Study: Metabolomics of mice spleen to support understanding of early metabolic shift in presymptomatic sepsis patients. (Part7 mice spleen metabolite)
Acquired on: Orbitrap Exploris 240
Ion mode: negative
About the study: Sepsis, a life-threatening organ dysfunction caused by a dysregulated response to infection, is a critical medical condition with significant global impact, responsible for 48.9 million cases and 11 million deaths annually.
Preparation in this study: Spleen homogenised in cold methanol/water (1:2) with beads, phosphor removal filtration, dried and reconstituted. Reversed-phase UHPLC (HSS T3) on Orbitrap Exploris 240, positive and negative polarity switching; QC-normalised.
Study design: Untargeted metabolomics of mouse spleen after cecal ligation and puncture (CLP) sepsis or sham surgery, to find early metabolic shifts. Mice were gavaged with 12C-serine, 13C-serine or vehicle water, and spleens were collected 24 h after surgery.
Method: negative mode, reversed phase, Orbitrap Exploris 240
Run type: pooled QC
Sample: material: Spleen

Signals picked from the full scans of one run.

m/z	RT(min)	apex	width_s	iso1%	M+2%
257.995	1.46	5.7e4	4	-	-
274.105	1.47	3.7e5	3	-	-
102.949	1.47	3.4e5	6	-	-
283.079	1.47	3.2e5	4	11	-
220.083	1.47	2.9e5	3	-	-
160.062	1.47	2.9e5	3	-	-
260.089	1.47	2.8e5	3	-	-
328.037	1.47	2.6e5	3	-	-
351.105	1.47	2.5e5	3	-	-
259.986	1.47	2.3e5	3	-	-
266.088	1.47	1.6e5	3	-	-
373.058	1.47	1.6e5	3	-	-
417.918	1.47	1.0e5	3	29	-
101.024	1.47	8.1e4	4	-	-
87.009	1.48	2.1e5	3	-	-
308.099	1.48	1.6e5	3	-	-
249.957	1.48	1.6e5	3	-	-
267.994	1.48	1.4e5	3	-	-
239.929	1.48	1.1e5	4	-	-
293.972	1.48	1.1e5	4	-	-
241.926	1.48	8.4e4	3	-	-
565.048	1.49	8.5e4	5	18	-
323.023	1.49	7.6e4	10	-	-
308.971	1.49	5.6e4	3	-	-
162.839	1.50	5.2e5	4	-	-
160.842	1.50	5.1e5	3	-	-
164.836	1.50	1.6e5	4	-	-
187.861	1.50	1.0e5	3	-	-
134.988	1.50	9.9e4	4	-	-
273.910	1.50	8.6e4	3	-	-
237.934	1.50	8.2e4	3	-	-
187.120	1.50	7.2e4	3	-	-
344.948	1.50	5.5e4	3	-	-
155.874	1.52	4.7e5	3	-	-
225.897	1.52	4.7e5	3	-	-
135.902	1.52	3.5e5	3	-	-
157.872	1.52	3.1e5	3	-	-
215.869	1.52	2.4e5	3	-	-
125.873	1.52	2.2e5	3	-	-
126.881	1.52	2.0e5	3	-	-
183.848	1.52	1.9e5	3	-	-
227.894	1.52	1.5e5	3	-	-
170.871	1.52	1.5e5	3	-	-
127.870	1.52	1.4e5	3	-	-
136.910	1.52	1.4e5	3	-	-
185.845	1.52	1.3e5	3	-	-
128.878	1.52	1.2e5	3	-	-
256.955	1.52	1.1e5	4	-	-
172.868	1.52	1.1e5	3	-	-
336.859	1.52	1.1e5	3	-	-
180.973	1.52	1.0e5	4	-	-
219.846	1.52	1.0e5	3	-	-
239.903	1.52	8.3e4	3	-	-
207.837	1.52	7.8e4	3	-	-
159.870	1.52	7.5e4	3	-	-
149.887	1.52	6.7e4	2	-	-
193.877	1.52	6.4e4	2	-	-
189.858	1.52	6.0e4	3	-	-
257.914	1.52	5.5e4	3	-	-
445.053	1.53	5.2e5	3	-	-
307.984	1.53	1.1e5	3	-	-
533.106	1.54	4.3e5	2	-	-
222.098	1.54	3.2e5	3	-	-
258.075	1.54	3.1e5	3	-	-
590.195	1.54	8.0e4	2	-	-
260.089	1.55	5.3e5	3	-	-
128.035	1.55	4.9e5	3	-	-
145.062	1.55	4.2e5	3	-	-
248.071	1.55	3.9e5	2	-	-
246.110	1.55	3.5e5	3	-	-
279.036	1.55	3.4e5	3	-	-
192.034	1.55	2.7e5	2	-	-
130.062	1.55	2.3e5	3	-	-
205.035	1.55	1.5e5	4	-	-
312.006	1.55	1.4e5	2	-	-
162.982	1.55	1.4e5	14	-	-
317.008	1.55	1.4e5	2	-	-
157.931	1.55	1.0e5	3	-	-
290.100	1.55	9.7e4	2	-	-
322.115	1.55	9.7e4	2	-	-
146.046	1.55	9.7e4	3	-	-
201.071	1.55	9.3e4	4	-	-
160.062	1.55	8.7e4	3	-	-
316.000	1.55	8.5e4	2	-	-
189.940	1.55	8.4e4	4	-	-
143.952	1.55	8.4e4	3	-	-
233.936	1.55	7.6e4	4	-	-
362.904	1.55	6.9e4	5	-	-
132.030	1.55	6.7e4	3	-	-
186.934	1.55	6.6e4	3	-	-
141.936	1.55	5.7e4	3	-	-
229.048	1.56	4.6e5	3	-	-
71.014	1.56	4.5e5	3	-	-
85.030	1.56	3.5e5	3	-	-
175.025	1.56	2.5e5	3	-	-
445.158	1.56	2.4e5	2	-	-
219.015	1.56	2.0e5	3	-	-
236.005	1.56	1.8e5	5	-	-
355.009	1.56	1.8e5	4	15	-
383.047	1.56	1.7e5	3	-	-
103.004	1.56	1.6e5	3	-	-
331.948	1.56	1.6e5	3	-	-
237.025	1.56	1.4e5	3	-	-
250.003	1.56	1.4e5	3	-	-
113.989	1.56	1.4e5	5	16	-
83.014	1.56	9.9e4	3	-	-
145.014	1.56	9.8e4	3	-	-
73.029	1.56	7.2e4	3	-	-
479.000	1.56	6.7e4	3	-	-
101.024	1.56	6.1e4	4	-	-
353.055	1.57	1.1e5	3	-	-
435.958	1.57	1.1e5	4	-	-
272.934	1.57	1.0e5	3	-	-
290.088	1.57	9.5e4	3	-	-
335.942	1.57	5.9e4	15	-	-
306.989	1.58	8.2e4	5	-	-
289.937	1.58	8.1e4	17	-	-
106.981	1.58	6.4e4	3	-	-
471.936	1.58	6.0e4	4	-	-
115.004	1.59	2.9e5	3	-	-
79.958	1.59	5.7e4	3	-	-
102.949	1.60	3.6e5	15	-	-
125.018	1.60	8.2e4	3	-	-
329.008	1.62	1.2e5	3	-	-
221.060	1.62	9.2e4	3	-	-
315.885	1.64	2.1e5	9	11	64
279.908	1.65	9.2e4	12	-	-
325.913	1.65	8.7e4	13	-	-
533.222	1.66	1.6e5	4	21	-
249.055	1.67	6.4e4	6	-	-
125.873	1.70	4.8e5	9	2	65
207.837	1.70	1.6e5	9	-	-
205.840	1.70	1.6e5	9	-	-
161.850	1.70	6.4e4	9	-	-
146.046	1.71	1.6e5	4	-	-
219.845	1.71	1.5e5	11	-	-
270.911	1.71	8.6e4	3	-	-
280.940	1.71	7.8e4	3	-	-
460.205	1.71	6.1e4	4	-	-
511.793	1.75	8.5e4	10	29	-
187.874	1.75	6.4e4	8	-	-
219.863	1.75	5.8e4	9	-	-
207.931	1.76	4.5e5	11	4	4
201.136	1.76	4.5e5	4	9	-
217.866	1.76	3.7e5	9	-	-
197.902	1.76	2.2e5	8	-	-
163.941	1.76	1.2e5	11	-	-
221.842	1.76	9.5e4	11	-	-
179.936	1.76	9.1e4	11	-	-
123.902	1.76	8.8e4	11	-	-
199.899	1.76	8.3e4	9	-	-
190.888	1.76	7.7e4	26	-	-
231.871	1.76	7.4e4	9	-	-
257.914	1.76	7.4e4	11	-	-
465.787	1.76	6.8e4	11	37	-
163.847	1.76	6.6e4	9	-	-
153.913	1.76	6.3e4	8	-	-
223.902	1.76	6.3e4	8	-	-
198.936	1.77	4.7e5	30	-	-
136.863	1.77	2.2e5	11	-	-
229.874	1.77	1.9e5	11	-	-
336.859	1.77	1.9e5	12	10	31
239.903	1.77	1.5e5	9	-	-
185.093	1.77	1.3e5	3	-	-
134.988	1.77	1.2e5	12	-	-
307.856	1.77	9.6e4	11	-	-
182.897	1.77	7.8e4	8	-	-
494.790	1.77	6.9e4	11	-	-
98.907	1.77	6.6e4	7	-	-
159.869	1.77	6.1e4	8	-	-
196.941	1.77	5.5e4	17	-	-
102.949	1.78	4.2e5	6	-	-
170.871	1.78	2.3e5	11	-	-
180.900	1.78	2.0e5	11	-	-
170.941	1.78	1.4e5	56	-	-
160.893	1.78	1.4e5	28	-	-
256.955	1.78	1.3e5	13	-	-
375.037	1.78	1.1e5	3	-	-
344.866	1.78	9.3e4	7	15	-
154.947	1.78	8.3e4	49	-	-
326.830	1.78	8.2e4	6	-	-
138.907	1.78	8.0e4	21	-	-
365.008	1.78	7.9e4	3	-	-
153.900	1.78	6.0e4	7	-	-
188.888	1.78	5.8e4	22	-	-
210.885	1.78	5.8e4	6	-	-
330.040	1.78	5.7e4	3	-	-
334.838	1.78	5.4e4	10	27	44
136.910	1.79	2.4e5	21	-	-
162.893	1.79	2.2e5	27	-	-
159.894	1.79	1.4e5	27	-	-
161.894	1.79	9.5e4	28	-	-
164.895	1.79	8.9e4	27	-	-
92.920	1.79	5.5e4	19	-	-
748.398	1.81	9.3e4	3	-	-
158.893	1.81	7.9e4	28	-	-
349.120	1.83	3.0e5	3	-	-
400.055	1.83	2.6e5	3	19	-
241.944	1.83	2.5e5	3	-	-
322.038	1.83	2.4e5	2	-	-
419.933	1.83	2.3e5	5	26	-
330.072	1.83	2.2e5	3	-	-
446.061	1.83	2.2e5	3	-	-
253.970	1.83	2.1e5	3	-	-
205.968	1.83	1.9e5	3	-	-
243.941	1.83	1.5e5	3	19	-
242.015	1.83	1.3e5	3	-	-
407.016	1.83	1.3e5	3	17	-
329.990	1.83	1.2e5	3	-	-
218.013	1.83	1.1e5	3	-	-
251.115	1.83	1.1e5	3	-	-
286.062	1.83	1.1e5	3	-	-
319.961	1.83	1.1e5	3	-	-
289.957	1.83	1.1e5	3	-	-
274.980	1.83	1.0e5	3	-	-
232.041	1.83	9.9e4	3	-	-
407.932	1.83	9.6e4	3	-	-
303.114	1.83	9.3e4	3	19	-
278.049	1.83	9.1e4	3	-	-
268.014	1.83	8.8e4	3	-	-
264.951	1.83	8.6e4	3	-	-
103.920	1.83	8.6e4	4	-	-
234.007	1.83	8.5e4	3	-	-
89.941	1.83	8.1e4	3	-	-
324.036	1.83	8.0e4	2	-	-
303.005	1.83	8.0e4	3	-	-
215.996	1.83	8.0e4	3	-	-
286.957	1.83	7.9e4	3	-	-
373.927	1.83	7.3e4	4	-	-
491.006	1.83	6.7e4	2	-	-
389.005	1.83	6.6e4	3	-	-
278.992	1.83	6.3e4	3	-	-
260.007	1.83	6.1e4	3	-	-
269.014	1.83	6.0e4	3	-	-
87.925	1.83	5.9e4	4	-	-
345.045	1.83	5.8e4	3	-	-
224.004	1.83	5.7e4	3	-	-
361.010	1.83	5.6e4	3	-	-
250.965	1.84	1.6e5	5	-	-
653.940	1.84	8.8e4	3	33	-
143.935	1.84	8.2e4	20	-	-
283.958	1.84	6.4e4	4	-	-
307.000	1.84	5.9e4	4	-	-
276.139	1.85	4.3e5	3	11	-
328.982	1.85	1.5e5	5	-	-
582.866	1.85	7.8e4	4	31	-
374.987	1.85	6.0e4	4	-	-
240.937	1.85	5.4e4	4	-	-
156.895	1.86	1.2e5	27	-	-
285.103	1.86	9.1e4	3	-	-
101.941	1.86	9.0e4	24	-	-
243.099	1.89	1.3e5	3	-	-
233.930	1.89	9.4e4	28	-	-
323.029	1.89	9.2e4	3	-	-
233.078	1.89	5.8e4	3	-	-
348.859	1.90	2.0e5	16	-	-
304.869	1.90	1.8e5	16	-	-
274.859	1.90	8.2e4	16	-	-
415.183	1.90	6.8e4	4	-	-
331.963	1.90	6.3e4	3	-	-
102.949	1.91	3.9e5	21	-	-
496.103	1.91	3.3e5	2	-	-
293.000	1.91	3.2e5	3	-	-
460.126	1.91	3.2e5	2	-	-
303.029	1.91	2.8e5	3	-	-
305.029	1.91	2.2e5	3	-	-
302.021	1.91	2.1e5	3	-	-
291.992	1.91	1.5e5	3	-	-
294.997	1.91	1.1e5	3	-	-
317.097	1.91	1.0e5	3	-	-
307.025	1.91	9.3e4	3	-	-
319.073	1.91	8.6e4	3	-	-
301.002	1.91	6.3e4	3	-	-
344.031	1.91	6.3e4	3	-	-
346.031	1.91	5.8e4	3	-	-
372.098	1.91	5.6e4	3	-	-
349.868	1.92	1.2e5	28	-	-
319.028	1.92	6.8e4	11	-	-
272.958	1.93	1.5e5	3	-	-
258.978	1.93	1.4e5	3	-	-
305.992	1.93	1.4e5	3	-	-
339.838	1.93	1.2e5	26	22	41
304.984	1.93	1.1e5	3	-	-
128.035	1.93	1.1e5	3	-	-
185.845	1.93	9.0e4	11	-	-
192.034	1.93	7.3e4	3	-	-
285.934	1.93	6.7e4	3	-	-
149.887	1.93	6.2e4	10	-	-
126.881	1.94	3.1e5	10	-	-
178.018	1.94	2.6e5	3	-	-
164.836	1.94	2.0e5	12	-	-
172.868	1.94	1.8e5	11	-	-
128.878	1.94	1.7e5	22	-	-
187.861	1.94	1.5e5	13	-	-
183.848	1.94	1.5e5	11	-	-
256.955	1.94	1.5e5	14	-	-
189.858	1.94	1.1e5	11	-	-
171.077	1.94	1.0e5	4	-	-
238.858	1.94	9.1e4	13	-	-
193.877	1.94	6.5e4	10	-	-
248.887	1.94	6.3e4	12	-	-
240.855	1.94	6.3e4	8	-	-
197.890	1.94	6.3e4	11	-	-
244.167	1.96	3.0e5	3	12	-
228.960	1.96	5.8e4	11	-	-
334.838	1.96	5.7e4	13	-	-
500.321	1.96	5.6e4	3	-	-
274.141	1.97	4.0e5	4	-	-
317.937	1.98	3.7e5	4	9	61
274.105	1.98	6.8e4	4	-	-
203.067	1.99	9.3e4	4	-	-
326.830	2.00	7.6e4	10	15	-
231.871	2.00	7.1e4	13	-	-
170.833	2.00	6.6e4	13	-	-
270.157	2.00	6.5e4	3	-	-
233.078	2.00	5.5e4	3	-	-
219.845	2.01	1.9e5	9	-	-
257.819	2.01	6.2e4	9	-	-
255.822	2.01	5.9e4	9	-	-
207.837	2.03	2.6e5	7	-	-
205.840	2.03	2.6e5	5	-	-
221.842	2.03	1.4e5	9	-	-
199.899	2.03	1.1e5	7	-	-
161.850	2.03	1.1e5	4	-	-
123.902	2.03	1.0e5	9	-	-
187.874	2.03	9.8e4	6	-	-
163.847	2.03	9.7e4	7	-	-
465.787	2.03	8.8e4	13	30	-
153.913	2.03	8.0e4	6	-	-
209.834	2.03	7.8e4	7	-	-
219.863	2.03	7.7e4	7	-	-
133.907	2.03	6.9e4	8	-	-
201.088	2.03	6.7e4	12	-	-
129.867	2.03	6.5e4	7	-	-
238.875	2.03	6.1e4	7	-	-
189.870	2.03	5.8e4	7	-	-
197.808	2.03	5.7e4	9	-	-
195.811	2.03	5.5e4	8	-	-
197.902	2.04	2.7e5	7	-	-
229.874	2.04	1.9e5	13	-	-
239.903	2.04	1.3e5	13	-	-
307.856	2.04	1.0e5	14	-	-
511.793	2.04	8.9e4	13	-	-
179.936	2.04	8.7e4	14	-	-
257.914	2.04	7.6e4	13	-	-
338.859	2.04	6.3e4	13	-	-
223.902	2.04	6.3e4	9	-	-
494.790	2.04	5.9e4	14	23	60
249.055	2.08	2.0e5	4	-	-
215.886	2.08	1.2e5	8	-	-
89.021	2.09	1.0e5	3	-	-
377.898	2.09	9.6e4	5	14	-
389.168	2.09	6.9e4	4	-	-
90.028	2.10	5.3e5	3	7	3
232.976	2.10	4.7e5	3	7	13
186.046	2.10	3.4e5	3	-	-
188.949	2.10	2.6e5	4	-	-
268.978	2.10	2.2e5	3	8	5
144.959	2.10	1.8e5	4	-	-
187.978	2.10	1.7e5	3	-	-
229.952	2.10	1.5e5	4	-	-
332.900	2.10	1.5e5	3	-	-
313.005	2.10	1.3e5	3	-	-
306.936	2.10	1.2e5	4	-	-
214.897	2.10	1.2e5	5	-	-
229.972	2.10	1.2e5	3	-	-
203.014	2.10	1.2e5	3	-	-
216.894	2.10	1.0e5	3	-	-
376.926	2.10	9.3e4	3	-	-
91.029	2.10	9.1e4	3	-	-
89.028	2.10	9.0e4	3	-	-
304.935	2.10	8.5e4	3	-	-
188.921	2.10	8.4e4	4	-	-
303.936	2.10	7.9e4	3	-	-
323.007	2.10	7.0e4	3	-	-
115.021	2.10	6.7e4	5	-	-
185.963	2.10	6.6e4	4	-	-
221.012	2.10	6.6e4	3	-	-
300.937	2.10	6.2e4	3	-	-
375.918	2.10	6.0e4	3	-	-
87.009	2.10	5.9e4	5	-	-
242.979	2.10	5.5e4	3	-	-
322.872	2.10	5.5e4	3	-	-
346.880	2.11	1.6e5	5	11	-
171.947	2.11	1.4e5	6	-	-
243.968	2.11	1.3e5	3	-	-
227.937	2.11	1.0e5	3	-	-
234.915	2.11	9.9e4	6	-	-
331.024	2.11	9.1e4	4	-	-
374.042	2.11	8.8e4	3	-	-
232.914	2.11	7.4e4	6	-	-
420.916	2.11	6.5e4	4	42	-
262.909	2.12	4.7e5	8	6	38
334.880	2.12	9.9e4	7	-	-
218.920	2.12	8.4e4	7	-	-
228.916	2.12	7.4e4	6	-	-
367.869	2.12	6.0e4	6	-	-
392.885	2.12	5.4e4	6	-	-
260.909	2.13	3.2e5	8	-	-
259.910	2.13	3.0e5	8	-	-
